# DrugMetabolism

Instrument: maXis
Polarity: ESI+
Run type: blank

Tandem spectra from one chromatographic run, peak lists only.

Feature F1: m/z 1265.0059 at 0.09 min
162.0541:6 523.8397:5 620.0858:7 643.7234:11 644.0081:100 645.0185:15 647.0010:5 846.9088:5 868.6463:9 1000.5930:4 1043.1205:7 1102.1702:7 1136.5094:5 1172.1416:6

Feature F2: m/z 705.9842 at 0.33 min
644.0103:100 645.0211:15 705.9816:12

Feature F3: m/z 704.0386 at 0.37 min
644.0109:100 644.8524:4 645.0198:26 646.0099:7

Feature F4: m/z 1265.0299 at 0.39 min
134.9982:6 158.9660:6 423.1771:5 609.5767:8 643.9476:7 644.0092:100 645.0143:36 645.9976:11 971.1555:6 1096.7502:6 1104.9796:9 1154.5530:6

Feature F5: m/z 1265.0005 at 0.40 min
531.9639:7 643.5870:6 644.0152:100 645.0026:13 645.0726:5 646.0045:4 783.7534:7 874.1308:6 874.3201:7 968.5651:5 1042.0741:19 1101.4006:5 1200.6078:6

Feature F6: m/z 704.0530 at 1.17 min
644.0101:100 645.0049:16

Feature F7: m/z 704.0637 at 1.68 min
643.9382:5 644.0114:100 645.0222:18

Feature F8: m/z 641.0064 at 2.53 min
225.1279:42 226.9490:100 254.8146:41 283.8774:65 370.9203:23 419.2159:38 450.9283:28 480.3607:35 490.8329:45 494.7369:48 495.8285:28 516.9357:25 518.3815:41 534.9728:41 580.8834:25 602.0256:38 622.0424:32

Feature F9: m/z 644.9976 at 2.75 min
90.9780:30 132.9904:14 216.9285:16 337.1080:21 418.7821:15 448.8339:20 455.9845:15 476.2328:29 486.8606:15 501.7554:11 502.8338:13 522.8441:14 560.8262:15 567.8531:25 583.0618:24 604.0198:16 606.9301:13 626.7916:15 640.0662:11 641.5057:19 645.0058:100

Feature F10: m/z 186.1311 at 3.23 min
76.0270:8 93.0409:7 98.9801:9 115.0049:6 121.0682:7 127.0953:16 129.9724:6 144.0032:7 145.1049:26 162.0971:8 163.0031:6 163.0836:9 163.1149:100 163.9395:7 164.1179:6 168.1439:8 181.1265:44 182.1277:8

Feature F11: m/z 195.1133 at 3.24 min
89.0576:7 125.0366:9 134.0253:7 152.9732:5 177.1078:7 188.9944:8 195.1101:100

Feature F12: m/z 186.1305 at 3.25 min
77.0058:6 121.0724:6 127.0940:23 140.1416:10 145.1026:17 161.1030:8 162.9997:12 163.1137:100 163.9663:6 164.1095:7 181.0159:5 181.1258:29 186.1286:28
